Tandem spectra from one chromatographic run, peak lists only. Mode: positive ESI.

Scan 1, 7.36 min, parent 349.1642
* 95.0860  10
* 105.0704  12
* 107.0860  13
* 119.0859  11
* 121.1015  10
* 133.1010  15
* 135.0806  10
* 145.1017  10
* 157.1014  12
* 159.0807  10
* 159.1164  13
* 161.0962  10
* 173.0965  10
* 173.1329  10
* 183.1172  11
* 187.1122  12
* 201.1270  16
* 215.1435  12
* 225.1281  12
* 229.1219  16
* 243.1378  21
* 257.1167  10
* 257.1545  13
* 271.1334  20
* 271.1694  12
* 285.1486  14
* 285.1851  18
* 289.1437  15
* 303.1593  14
* 303.1950  12
* 313.1431  12
* 313.1803  16
* 317.1391  11
* 331.1534  32
* 331.1910  30
* 349.1630  100

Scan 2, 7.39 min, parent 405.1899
* 81.0704  6
* 93.0703  6
* 95.0859  7
* 105.0701  5
* 107.0859  10
* 109.0651  6
* 121.0650  6
* 121.1014  7
* 123.0805  9
* 133.1011  7
* 135.0806  7
* 143.0856  6
* 145.1013  6
* 147.0804  8
* 147.1173  6
* 149.0963  6
* 157.1013  6
* 159.0803  5
* 161.0959  5
* 173.1325  5
* 187.1115  6
* 211.1117  5
* 213.1279  8
* 253.1224  6
* 267.1384  6
* 299.1636  6
* 323.1646  5
* 323.2007  5
* 327.1589  7
* 341.1744  8
* 359.1841  10
* 369.1691  6
* 373.1649  9
* 387.1770  16
* 387.2176  8
* 405.1881  100

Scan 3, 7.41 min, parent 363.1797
* 93.0703  10
* 95.0860  10
* 105.0701  10
* 107.0861  11
* 109.0651  11
* 119.0858  14
* 121.1015  10
* 123.0807  11
* 133.1013  10
* 135.0806  10
* 145.1013  12
* 149.0963  11
* 159.0806  10
* 159.1169  12
* 173.0964  14
* 199.1120  10
* 225.1275  11
* 229.1218  12
* 231.1390  10
* 243.1010  11
* 243.1380  14
* 253.1223  10
* 257.1547  16
* 267.1376  15
* 271.1334  13
* 271.1679  16
* 285.1481  21
* 299.1646  25
* 299.2006  10
* 303.1589  16
* 317.1749  21
* 327.1589  15
* 331.1537  13
* 345.1693  45
* 345.2068  14
* 363.1782  100

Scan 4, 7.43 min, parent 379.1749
* 81.0705  12
* 95.0859  13
* 107.0859  15
* 119.0859  12
* 121.1017  13
* 123.0808  15
* 135.0803  16
* 145.1012  14
* 149.0963  15
* 159.1168  14
* 163.1119  12
* 171.1160  18
* 173.0964  17
* 175.1117  12
* 187.1122  12
* 199.1117  12
* 213.1277  14
* 217.1228  13
* 227.1436  13
* 241.1227  15
* 255.1382  18
* 259.1334  12
* 273.1481  16
* 283.1690  13
* 287.1646  14
* 301.1429  18
* 301.1794  12
* 315.1591  15
* 319.1555  13
* 329.1371  16
* 333.1693  15
* 343.1901  11
* 347.1484  16
* 361.1635  26
* 361.2035  21
* 379.1731  100

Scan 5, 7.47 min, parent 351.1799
* 95.0861  26
* 99.0444  24
* 107.0858  25
* 109.0652  21
* 109.1017  23
* 119.0855  22
* 121.1015  22
* 133.1013  23
* 145.1013  28
* 149.0962  22
* 157.1010  29
* 159.0806  24
* 159.1170  23
* 161.0965  24
* 171.1165  34
* 173.0960  28
* 175.1115  28
* 189.1281  21
* 203.1072  23
* 213.1273  30
* 217.1215  28
* 227.1429  29
* 231.1377  22
* 245.1526  32
* 255.1385  37
* 269.1533  24
* 273.1488  48
* 287.1645  40
* 291.1597  25
* 301.1432  32
* 305.1750  32
* 315.1585  25
* 315.1956  31
* 319.1541  31
* 333.1699  73
* 351.1785  100

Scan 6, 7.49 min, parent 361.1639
* 93.0703  6
* 95.0861  6
* 107.0860  8
* 109.0650  6
* 123.0806  7
* 135.0807  9
* 145.1012  6
* 159.1173  7
* 161.0965  6
* 173.0963  7
* 185.0961  6
* 187.1125  7
* 213.1276  9
* 227.1067  8
* 229.1226  6
* 241.1224  8
* 241.1598  7
* 251.1436  6
* 255.1381  9
* 255.1737  8
* 259.1334  6
* 269.1530  7
* 283.1326  10
* 283.1694  8
* 297.1484  10
* 297.1857  8
* 301.1444  12
* 311.1277  7
* 311.1643  6
* 315.1588  12
* 315.1960  7
* 325.1429  8
* 329.1386  8
* 343.1564  13
* 343.1897  14
* 361.1624  100

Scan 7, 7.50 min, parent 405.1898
* 93.0702  7
* 95.0860  8
* 107.0859  8
* 109.0653  8
* 119.0858  8
* 121.1014  9
* 123.0807  8
* 133.1015  13
* 135.0804  8
* 145.1011  7
* 147.0803  8
* 147.1172  6
* 157.1015  9
* 159.1175  6
* 161.0962  7
* 165.0908  7
* 171.1167  6
* 201.1272  7
* 209.1320  6
* 221.1337  6
* 253.1223  6
* 281.1537  9
* 295.1682  7
* 299.1635  6
* 309.1476  6
* 327.1589  8
* 341.1756  6
* 341.2117  6
* 345.1696  7
* 359.1858  8
* 369.1685  6
* 369.2071  6
* 373.1650  7
* 387.1765  17
* 387.2188  9
* 405.1879  100

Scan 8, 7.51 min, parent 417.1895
* 81.0706  6
* 93.0703  5
* 95.0496  4
* 95.0860  4
* 97.0653  4
* 105.0704  4
* 107.0859  4
* 109.1015  4
* 119.0860  5
* 121.1012  5
* 123.0807  5
* 135.0808  6
* 149.0964  6
* 161.0964  5
* 163.0753  4
* 163.1123  4
* 173.0961  4
* 175.1119  4
* 201.1279  4
* 203.1069  5
* 293.1527  4
* 297.1488  4
* 311.1639  5
* 321.1490  4
* 325.1782  4
* 339.1600  8
* 339.1972  4
* 353.1767  6
* 355.1883  4
* 371.1844  4
* 371.2241  4
* 373.2001  4
* 385.1643  10
* 399.1798  9
* 399.2172  9
* 417.1887  100

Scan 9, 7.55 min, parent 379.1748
* 95.0860  20
* 107.0859  30
* 109.0653  18
* 111.0806  18
* 119.0856  27
* 121.0649  18
* 121.1014  24
* 123.0807  23
* 131.0858  18
* 135.0805  21
* 145.1013  23
* 149.0965  20
* 151.0754  17
* 157.1016  17
* 159.0803  17
* 159.1171  18
* 161.0963  19
* 171.1166  17
* 173.0964  20
* 187.1121  19
* 201.1275  20
* 213.1279  20
* 231.1014  19
* 255.1382  23
* 259.1328  19
* 273.1489  20
* 301.1434  27
* 301.1808  19
* 315.1595  23
* 319.1535  17
* 329.1749  19
* 333.1690  24
* 343.1900  22
* 361.1594  28
* 361.2043  35
* 379.1718  100

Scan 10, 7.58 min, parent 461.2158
* 93.0704  37
* 95.0862  41
* 97.0650  34
* 105.0701  49
* 107.0859  61
* 109.0650  42
* 119.0857  67
* 121.0651  55
* 121.1013  58
* 123.0807  44
* 131.0854  41
* 133.1017  51
* 135.0806  67
* 135.1165  51
* 137.0962  50
* 145.1015  80
* 147.0804  40
* 149.0952  41
* 151.0757  54
* 159.0804  44
* 159.1171  53
* 161.0966  43
* 165.0916  39
* 177.0917  36
* 187.1112  42
* 189.0907  36
* 201.1279  46
* 203.1051  35
* 215.1076  43
* 225.1281  33
* 227.1061  52
* 231.1377  42
* 397.2000  39
* 411.1809  34
* 429.1917  38
* 443.2029  100

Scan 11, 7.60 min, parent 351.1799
* 93.0704  20
* 95.0862  20
* 105.0704  21
* 107.0859  31
* 109.0654  21
* 109.1018  22
* 119.0857  34
* 121.1017  21
* 123.0810  19
* 133.1016  24
* 135.0808  19
* 145.1016  19
* 147.0806  20
* 149.0965  23
* 159.1169  21
* 161.0965  22
* 163.1122  20
* 171.1173  24
* 175.1128  21
* 189.1272  28
* 199.1123  19
* 213.1265  30
* 231.1385  28
* 241.1225  24
* 245.1537  33
* 255.1391  19
* 259.1337  24
* 273.1495  36
* 287.1642  35
* 301.1437  23
* 305.1756  31
* 315.1601  21
* 319.1551  21
* 333.1696  55
* 333.2064  25
* 351.1787  100

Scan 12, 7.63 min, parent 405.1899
* 81.0705  8
* 93.0703  6
* 95.0859  8
* 107.0856  13
* 109.0652  7
* 109.1015  8
* 119.0858  10
* 121.1016  8
* 131.0855  7
* 135.0808  9
* 149.0966  8
* 157.1019  7
* 159.0805  7
* 163.0754  7
* 163.1119  7
* 171.1175  6
* 175.1121  6
* 187.1118  6
* 211.1119  6
* 217.1226  8
* 229.1226  7
* 267.1388  8
* 271.1336  6
* 281.1545  7
* 299.1636  7
* 309.1478  6
* 313.1781  7
* 327.1594  10
* 345.1685  8
* 355.1533  7
* 359.1856  7
* 369.1685  8
* 373.1654  6
* 387.1750  13
* 387.2166  9
* 405.1885  100

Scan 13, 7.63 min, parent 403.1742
* 81.0703  4
* 95.0863  6
* 107.0860  7
* 109.0652  5
* 109.1018  6
* 119.0859  6
* 121.0653  6
* 123.0807  7
* 133.1015  5
* 135.0809  6
* 145.1013  6
* 147.1169  5
* 149.0964  5
* 157.1016  4
* 159.1170  5
* 175.1123  5
* 185.0974  5
* 187.1122  6
* 213.0911  4
* 225.1277  4
* 227.1436  4
* 293.1535  5
* 297.1485  7
* 325.1437  6
* 325.1804  5
* 341.1734  5
* 343.1542  4
* 357.1702  5
* 357.2066  5
* 359.1828  5
* 367.1917  5
* 371.1484  7
* 371.1886  4
* 385.1625  9
* 385.2038  13
* 403.1724  100

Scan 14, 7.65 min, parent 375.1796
* 95.0863  5
* 97.0653  6
* 105.0704  6
* 107.0861  7
* 119.0857  8
* 123.0809  6
* 133.1014  8
* 145.1017  8
* 165.0917  7
* 171.1169  6
* 173.0961  8
* 185.1329  6
* 187.1121  6
* 195.1176  5
* 213.0915  6
* 213.1271  6
* 215.1072  6
* 227.1433  5
* 229.1230  6
* 237.1285  6
* 255.1378  6
* 269.1539  9
* 271.1335  6
* 273.1495  6
* 283.1333  6
* 283.1690  6
* 297.1488  10
* 311.1644  6
* 311.2009  6
* 315.1593  10
* 325.1441  5
* 329.1752  8
* 343.1559  12
* 357.1693  14
* 357.2044  12
* 375.1785  100

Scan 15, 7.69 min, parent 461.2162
* 81.0705  48
* 83.0498  42
* 93.0706  54
* 95.0497  39
* 95.0861  46
* 97.0653  45
* 105.0701  42
* 107.0861  73
* 109.0652  50
* 109.1017  56
* 111.0807  38
* 119.0857  72
* 121.1012  53
* 123.0809  76
* 131.0858  47
* 133.1013  66
* 135.0810  87
* 137.0958  41
* 145.1016  59
* 147.1172  43
* 149.0604  49
* 149.0966  72
* 159.0800  40
* 161.0966  59
* 163.0763  46
* 163.1122  42
* 173.0961  59
* 173.1323  41
* 177.0922  43
* 193.1223  39
* 207.1024  36
* 213.0908  35
* 213.1280  40
* 415.2116  48
* 429.1917  51
* 443.2052  100

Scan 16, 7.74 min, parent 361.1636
* 81.0705  5
* 107.0861  9
* 109.0653  7
* 119.0857  6
* 133.1017  6
* 135.0808  8
* 147.0806  5
* 157.1013  7
* 159.0809  6
* 159.1175  6
* 161.0963  7
* 173.0964  8
* 187.1121  6
* 195.1171  6
* 199.1122  6
* 209.1327  6
* 213.0914  6
* 213.1274  6
* 217.1222  6
* 227.1071  6
* 237.1630  6
* 241.1234  8
* 255.1385  9
* 269.1537  8
* 283.1331  10
* 283.1697  7
* 297.1492  8
* 297.1855  9
* 301.1447  11
* 311.1656  6
* 315.1591  8
* 325.1799  7
* 329.1751  9
* 343.1535  15
* 343.1913  18
* 361.1626  100

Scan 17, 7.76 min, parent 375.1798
* 81.0704  7
* 93.0703  9
* 95.0860  6
* 105.0702  6
* 107.0859  9
* 109.0653  6
* 109.1014  7
* 119.0857  9
* 121.1012  6
* 133.1014  8
* 135.0806  9
* 145.1014  6
* 161.0961  7
* 173.0960  8
* 185.1320  8
* 211.1117  6
* 213.1278  9
* 217.1215  6
* 227.1436  7
* 241.1231  8
* 251.1426  7
* 255.1395  8
* 269.1531  6
* 283.1685  7
* 287.1284  6
* 297.1488  11
* 311.2017  6
* 315.1593  8
* 329.1740  11
* 329.2111  7
* 339.1959  7
* 343.1540  15
* 357.1313  6
* 357.1697  12
* 357.2063  8
* 375.1778  100

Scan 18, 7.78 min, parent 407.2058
* 81.0706  15
* 93.0705  13
* 105.0704  15
* 107.0859  14
* 109.0654  18
* 119.0859  15
* 121.0651  13
* 121.1015  17
* 123.0808  20
* 125.0600  13
* 131.0860  16
* 133.1014  20
* 135.0806  16
* 145.1010  15
* 147.0805  13
* 159.0805  13
* 161.0965  14
* 165.0904  14
* 171.1176  17
* 173.1330  14
* 175.1119  16
* 215.1078  17
* 227.1076  15
* 241.1224  14
* 255.1381  16
* 283.1335  14
* 283.1676  13
* 311.1653  14
* 325.1803  13
* 343.1923  18
* 357.1698  16
* 371.1864  21
* 375.1808  13
* 389.1950  23
* 390.1987  15
* 407.2100  100

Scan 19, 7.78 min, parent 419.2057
* 93.0704  9
* 95.0494  9
* 95.0859  13
* 97.0652  9
* 99.0444  8
* 105.0703  9
* 107.0858  12
* 109.0650  9
* 109.1018  11
* 119.0857  11
* 121.1013  9
* 123.0806  11
* 133.1017  10
* 135.0806  8
* 145.1014  11
* 147.0805  10
* 151.0751  8
* 159.1166  9
* 161.0961  9
* 163.0751  10
* 173.0966  10
* 175.0757  9
* 175.1116  9
* 177.0905  8
* 187.1115  9
* 201.1271  8
* 203.1066  9
* 215.1070  9
* 225.1281  7
* 323.1646  8
* 341.1745  12
* 355.1901  8
* 383.1837  9
* 387.1793  14
* 401.1949  16
* 419.2042  100

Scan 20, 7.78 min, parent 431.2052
* 81.0706  55
* 93.0705  59
* 95.0495  47
* 95.0861  48
* 107.0860  92
* 109.0652  65
* 109.1015  45
* 119.0855  39
* 121.0651  39
* 121.1013  70
* 135.0808  64
* 135.1171  39
* 137.0599  62
* 145.1013  50
* 149.0963  81
* 159.1172  48
* 161.0963  48
* 165.0912  47
* 171.1169  55
* 173.0961  48
* 175.1122  44
* 187.1125  39
* 205.1223  41
* 217.1225  47
* 229.1216  42
* 235.1318  42
* 251.1437  61
* 269.1559  40
* 335.1651  44
* 353.1747  53
* 367.1900  45
* 385.2008  41
* 399.1385  55
* 399.1828  70
* 413.1491  41
* 413.1950  100

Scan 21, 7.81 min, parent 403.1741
* 81.0704  7
* 93.0705  6
* 95.0860  6
* 105.0703  6
* 107.0857  7
* 119.0859  8
* 121.0651  5
* 121.1014  5
* 133.1011  6
* 135.0808  6
* 145.1010  6
* 147.0804  6
* 149.0963  7
* 159.1166  6
* 161.0961  6
* 163.0749  5
* 175.1119  6
* 187.1123  7
* 203.1059  5
* 283.1334  5
* 297.1497  6
* 297.1843  5
* 307.1690  5
* 311.1660  5
* 325.1446  5
* 325.1810  7
* 343.1540  7
* 343.1902  5
* 357.1688  6
* 357.2068  6
* 367.1901  5
* 371.1487  7
* 371.1880  6
* 385.1623  9
* 385.2053  13
* 403.1713  100

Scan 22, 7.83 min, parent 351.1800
* 81.0704  25
* 95.0861  27
* 105.0707  21
* 107.0860  26
* 111.0807  24
* 119.0858  33
* 121.1015  27
* 123.0811  22
* 133.1016  32
* 135.0807  26
* 145.1015  33
* 149.0966  26
* 157.1017  28
* 159.1171  38
* 161.0961  21
* 171.1169  27
* 173.0966  23
* 185.1330  24
* 187.1122  30
* 189.0909  21
* 213.1275  32
* 227.1427  27
* 231.1378  36
* 241.1227  22
* 245.1545  31
* 259.1331  22
* 273.1488  55
* 287.1639  34
* 291.1586  39
* 301.1443  35
* 305.1750  32
* 315.1596  25
* 319.1533  32
* 333.1695  56
* 333.2067  27
* 351.1782  100

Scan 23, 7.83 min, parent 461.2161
* 83.0498  54
* 93.0703  49
* 95.0860  66
* 105.0703  88
* 107.0857  87
* 109.0652  65
* 109.1016  57
* 119.0858  96
* 121.0648  68
* 121.1013  80
* 123.0802  48
* 131.0860  54
* 133.1015  84
* 135.0804  85
* 137.0600  56
* 145.1015  75
* 147.0804  50
* 149.0961  81
* 157.1012  77
* 159.0810  49
* 159.1170  56
* 161.0963  100
* 163.1119  53
* 167.1070  51
* 173.0971  64
* 179.1065  59
* 183.1173  70
* 187.1116  62
* 189.0910  54
* 203.1074  62
* 211.1120  52
* 243.1009  56
* 415.2081  53
* 425.1913  67
* 443.1999  71
* 443.2495  61

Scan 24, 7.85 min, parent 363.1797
* 95.0860  10
* 107.0857  12
* 109.1016  11
* 121.1014  12
* 123.0807  11
* 133.1013  13
* 135.0807  11
* 137.0960  13
* 145.1013  14
* 157.1014  11
* 159.1170  12
* 173.0965  15
* 185.0967  9
* 197.1326  10
* 199.1120  9
* 211.1116  12
* 215.1432  10
* 225.1279  14
* 229.1217  10
* 239.1433  11
* 243.1395  13
* 253.1587  9
* 257.1531  20
* 267.1393  13
* 271.1333  10
* 271.1687  9
* 285.1481  24
* 299.1646  14
* 303.1593  20
* 313.1438  11
* 317.1749  14
* 327.1597  12
* 331.1539  18
* 345.1696  28
* 345.2075  12
* 363.1783  100

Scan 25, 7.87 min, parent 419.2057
* 81.0704  7
* 95.0860  7
* 105.0700  7
* 107.0859  13
* 109.0650  9
* 109.1015  7
* 119.0855  8
* 121.1013  9
* 123.0807  7
* 135.0803  8
* 145.1013  11
* 149.0963  10
* 153.0912  7
* 157.1013  8
* 161.0960  11
* 175.0747  7
* 191.1064  7
* 199.1123  7
* 203.1068  7
* 211.1120  7
* 239.1428  9
* 241.1218  7
* 253.1236  7
* 281.1537  7
* 299.1649  9
* 337.1801  6
* 341.1746  12
* 357.2052  7
* 359.1863  7
* 369.1684  7
* 373.2018  8
* 383.1842  7
* 387.1380  8
* 387.1799  11
* 401.1909  17
* 419.2041  100

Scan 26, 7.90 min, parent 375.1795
* 81.0705  6
* 93.0703  5
* 107.0859  6
* 119.0859  7
* 121.1016  8
* 123.0808  8
* 133.1016  6
* 135.0805  7
* 137.0964  7
* 147.0805  6
* 157.1012  6
* 159.0814  6
* 163.0755  7
* 171.1174  8
* 173.0960  6
* 175.1120  6
* 187.1118  6
* 203.1070  6
* 209.1328  6
* 211.1121  5
* 213.1280  7
* 237.1289  6
* 241.1232  5
* 255.1382  7
* 269.1540  8
* 297.1493  11
* 311.1648  6
* 311.1990  5
* 315.1600  8
* 329.1746  11
* 339.1593  7
* 339.1951  5
* 343.1526  11
* 357.1671  13
* 357.2072  12
* 375.1783  100

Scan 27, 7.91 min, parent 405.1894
* 81.0705  7
* 93.0704  7
* 95.0859  8
* 107.0860  8
* 109.0651  7
* 119.0857  11
* 121.1015  10
* 123.0807  10
* 133.1015  11
* 135.0807  10
* 145.1012  7
* 149.0965  8
* 159.1170  11
* 161.0962  11
* 163.0754  7
* 173.0962  7
* 175.1113  8
* 177.0906  7
* 187.1119  8
* 189.0913  9
* 189.1280  8
* 201.1284  7
* 205.1224  7
* 217.1227  8
* 267.1393  8
* 281.1526  8
* 285.1493  7
* 295.1682  7
* 341.1749  7
* 341.2114  8
* 359.1859  9
* 369.2058  7
* 373.1605  14
* 387.1749  17
* 387.2232  15
* 405.1881  100

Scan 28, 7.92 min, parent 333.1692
* 95.0860  11
* 107.0860  9
* 109.1016  8
* 119.0855  9
* 121.1012  11
* 123.0807  9
* 133.1015  13
* 137.0962  9
* 147.0805  8
* 157.1010  14
* 159.0809  10
* 159.1169  11
* 161.0963  12
* 171.1167  10
* 173.0964  9
* 173.1327  9
* 175.1118  9
* 185.0963  10
* 199.1121  10
* 201.1283  9
* 213.1276  12
* 227.1060  9
* 227.1434  14
* 231.1383  10
* 241.1221  8
* 255.1018  9
* 255.1377  20
* 259.1337  11
* 269.1531  10
* 273.1487  19
* 287.1644  22
* 287.2004  12
* 301.1432  16
* 315.1585  23
* 315.1956  19
* 333.1679  100

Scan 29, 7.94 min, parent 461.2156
* 81.0704  7
* 83.0499  11
* 95.0496  9
* 95.0862  11
* 99.0445  8
* 105.0704  12
* 107.0859  13
* 109.0653  11
* 119.0853  11
* 121.0652  8
* 121.1015  17
* 123.0809  10
* 133.1014  13
* 135.0804  12
* 137.0956  8
* 139.0758  8
* 145.1017  12
* 149.0961  10
* 159.1171  9
* 161.0962  11
* 163.1119  10
* 165.0910  7
* 171.1180  7
* 173.0969  11
* 183.1169  7
* 185.1311  9
* 187.1124  11
* 191.1067  8
* 205.1215  8
* 215.1074  10
* 369.2084  8
* 401.1563  8
* 417.2267  9
* 425.1902  8
* 443.2014  10
* 461.2215  100

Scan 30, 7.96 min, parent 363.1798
* 81.0704  11
* 93.0703  11
* 95.0860  11
* 105.0702  9
* 107.0860  13
* 109.1017  10
* 119.0859  11
* 121.1012  10
* 123.0807  10
* 133.1013  12
* 135.0804  16
* 145.1012  11
* 149.0964  9
* 159.1172  10
* 173.0964  11
* 173.1322  10
* 175.1120  10
* 187.1117  13
* 189.0915  10
* 197.1329  10
* 203.1071  9
* 217.1231  11
* 243.1386  10
* 257.1528  14
* 271.1328  9
* 271.1696  10
* 285.1484  18
* 299.1638  15
* 303.1581  20
* 313.1435  9
* 317.1743  18
* 327.1576  9
* 331.1535  16
* 345.1691  27
* 345.2061  16
* 363.1784  100

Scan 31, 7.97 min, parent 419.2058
* 93.0703  11
* 95.0859  8
* 97.0653  8
* 105.0704  10
* 107.0858  18
* 109.0653  10
* 109.1017  11
* 119.0859  12
* 121.1015  12
* 123.0806  7
* 131.0858  9
* 133.1011  8
* 135.0802  9
* 137.0963  10
* 139.0757  8
* 145.1011  9
* 149.0960  9
* 159.0801  8
* 159.1169  8
* 161.0965  8
* 171.1172  7
* 175.1121  10
* 177.0910  8
* 183.1172  8
* 199.1121  8
* 201.1274  8
* 257.1181  8
* 295.1690  10
* 299.1638  8
* 327.1589  8
* 341.1397  7
* 341.1759  9
* 387.1805  11
* 401.1944  24
* 401.2365  9
* 419.2046  100

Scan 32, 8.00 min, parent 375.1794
* 93.0703  6
* 95.0858  7
* 105.0704  7
* 107.0860  9
* 109.0654  8
* 119.0859  6
* 121.1014  7
* 123.0807  6
* 133.1013  6
* 135.0803  6
* 161.0961  8
* 173.0966  7
* 195.1171  6
* 211.1113  6
* 223.1485  6
* 227.1084  5
* 227.1434  6
* 239.1434  6
* 241.1231  6
* 255.1381  6
* 269.1535  6
* 283.1333  6
* 283.1693  7
* 297.1490  9
* 301.1435  6
* 311.1640  6
* 311.2007  6
* 315.1592  13
* 325.1434  6
* 329.1744  8
* 339.1595  7
* 339.1965  6
* 343.1550  10
* 357.1697  15
* 357.2042  14
* 375.1780  100

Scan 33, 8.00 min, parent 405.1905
* 81.0703  6
* 95.0496  6
* 107.0857  12
* 109.1015  9
* 119.0860  9
* 121.1015  8
* 123.0809  6
* 133.1014  6
* 135.0806  9
* 143.0862  6
* 145.1013  8
* 159.1167  9
* 161.0961  8
* 173.0960  8
* 175.0758  6
* 175.1120  6
* 187.1120  7
* 203.1061  6
* 217.1225  8
* 225.1275  7
* 229.1222  7
* 239.1441  6
* 257.1540  6
* 281.1540  9
* 309.1487  8
* 309.1859  9
* 313.1418  6
* 327.1607  8
* 341.1743  6
* 345.1690  6
* 355.1913  6
* 359.1857  11
* 373.1633  14
* 387.1755  16
* 387.2172  11
* 405.1880  100

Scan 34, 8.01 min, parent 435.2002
* 93.0703  14
* 95.0497  12
* 95.0859  12
* 105.0703  11
* 107.0858  14
* 109.1017  11
* 119.0858  11
* 121.1013  20
* 123.0809  11
* 133.1017  15
* 135.0804  14
* 145.1011  16
* 147.1172  12
* 157.1011  10
* 159.0805  10
* 159.1168  14
* 161.0964  13
* 163.0759  12
* 163.1118  11
* 165.0911  12
* 175.1118  10
* 177.0914  12
* 187.1114  11
* 188.0037  10
* 191.1069  12
* 203.1074  10
* 211.1119  10
* 215.0135  11
* 215.1067  10
* 217.1228  11
* 231.1387  10
* 325.1433  10
* 403.1746  11
* 417.1887  16
* 418.1882  14
* 435.1956  100

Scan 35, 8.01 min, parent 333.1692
* 95.0860  8
* 107.0861  15
* 109.0651  9
* 119.0856  11
* 121.1016  7
* 123.0807  9
* 133.1012  9
* 135.0806  10
* 145.1015  8
* 149.0967  8
* 157.1015  9
* 159.1169  8
* 171.1172  11
* 173.0965  8
* 175.1115  11
* 185.0961  8
* 187.1117  9
* 199.1117  10
* 199.1490  7
* 213.1273  14
* 227.1068  10
* 227.1432  9
* 241.1221  9
* 241.1591  8
* 245.1545  7
* 255.1380  14
* 259.1330  8
* 269.1545  7
* 273.1490  16
* 287.1642  14
* 287.2008  8
* 297.1488  8
* 301.1435  13
* 315.1590  26
* 315.1961  23
* 333.1682  100

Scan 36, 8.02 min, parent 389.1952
* 81.0704  6
* 95.0496  5
* 95.0860  5
* 97.0653  5
* 107.0858  5
* 109.0653  5
* 119.0857  6
* 121.1016  5
* 123.0807  6
* 131.0854  5
* 133.1014  6
* 135.0805  8
* 147.0805  5
* 149.0957  5
* 151.0758  5
* 157.1017  6
* 159.1172  6
* 225.1277  5
* 241.1222  5
* 251.1429  5
* 269.1170  5
* 269.1536  6
* 283.1693  5
* 297.1489  6
* 311.1637  8
* 325.1789  7
* 329.1386  5
* 329.1740  5
* 343.1893  6
* 353.1735  7
* 357.1316  5
* 357.1692  10
* 371.1462  6
* 371.1849  15
* 371.2233  7
* 389.1941  100

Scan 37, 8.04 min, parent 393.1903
* 81.0705  15
* 83.0496  15
* 107.0861  15
* 109.0649  12
* 109.1014  13
* 119.0863  13
* 121.1015  18
* 123.0806  14
* 133.1014  20
* 135.0806  16
* 147.0806  13
* 149.0964  18
* 151.0756  13
* 161.0960  15
* 167.0703  18
* 171.1165  13
* 173.0966  13
* 189.0914  14
* 191.1068  14
* 205.1216  14
* 213.1274  15
* 217.1223  15
* 237.1276  14
* 255.1380  19
* 259.1338  12
* 269.1531  15
* 297.1850  13
* 301.1433  14
* 315.1585  20
* 315.1956  14
* 329.1742  21
* 347.1863  12
* 357.1682  13
* 361.1638  22
* 375.1759  26
* 393.1886  100

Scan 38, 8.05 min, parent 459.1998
* 95.0495  6
* 95.0861  12
* 97.0654  10
* 107.0857  10
* 109.0653  13
* 109.1017  8
* 119.0860  13
* 121.1015  10
* 123.0810  10
* 123.1169  6
* 133.1012  13
* 135.0805  11
* 137.0965  8
* 145.1023  7
* 147.0804  8
* 149.0969  7
* 151.1124  7
* 157.1017  8
* 159.0810  8
* 161.0963  10
* 163.1119  8
* 165.0907  7
* 167.0710  6
* 173.0964  11
* 173.1324  8
* 175.0756  8
* 177.0905  7
* 187.1125  8
* 187.1488  8
* 189.0927  7
* 237.1282  6
* 253.1590  7
* 307.1695  7
* 415.2093  8
* 441.2305  11
* 459.1940  100

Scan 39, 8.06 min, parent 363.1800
* 81.0705  10
* 105.0705  11
* 107.0860  17
* 119.0859  14
* 121.1013  11
* 133.1014  11
* 135.0806  14
* 145.1013  12
* 147.1169  12
* 159.1172  14
* 161.0965  11
* 173.0960  12
* 183.1171  13
* 187.1115  12
* 189.0910  10
* 197.1325  10
* 201.1273  11
* 211.1485  11
* 215.1069  10
* 215.1436  12
* 229.1226  11
* 239.1426  10
* 243.1378  17
* 257.1535  12
* 267.1380  13
* 271.1333  13
* 285.1486  21
* 299.1644  11
* 303.1599  19
* 313.1437  10
* 317.1746  20
* 327.1961  11
* 331.1542  16
* 345.1691  29
* 345.2056  13
* 363.1782  100

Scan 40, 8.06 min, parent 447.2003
* 91.0550  9
* 93.0705  11
* 95.0497  9
* 95.0862  7
* 105.0703  9
* 107.0858  10
* 109.0654  12
* 119.0861  7
* 123.0809  9
* 133.1016  10
* 135.0806  9
* 139.0756  8
* 143.0855  8
* 145.1013  10
* 147.1171  10
* 149.0962  7
* 157.1018  7
* 159.1167  8
* 163.0747  7
* 163.1123  7
* 165.0919  7
* 171.1169  10
* 175.1120  10
* 185.0971  8
* 189.1274  8
* 197.1325  7
* 201.0904  7
* 209.1343  7
* 211.1112  7
* 323.1644  8
* 383.2225  7
* 401.2353  8
* 411.2170  12
* 415.1726  8
* 429.2272  17
* 447.1962  100

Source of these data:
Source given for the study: environmental samples
Mass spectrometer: Q Exactive
Preparation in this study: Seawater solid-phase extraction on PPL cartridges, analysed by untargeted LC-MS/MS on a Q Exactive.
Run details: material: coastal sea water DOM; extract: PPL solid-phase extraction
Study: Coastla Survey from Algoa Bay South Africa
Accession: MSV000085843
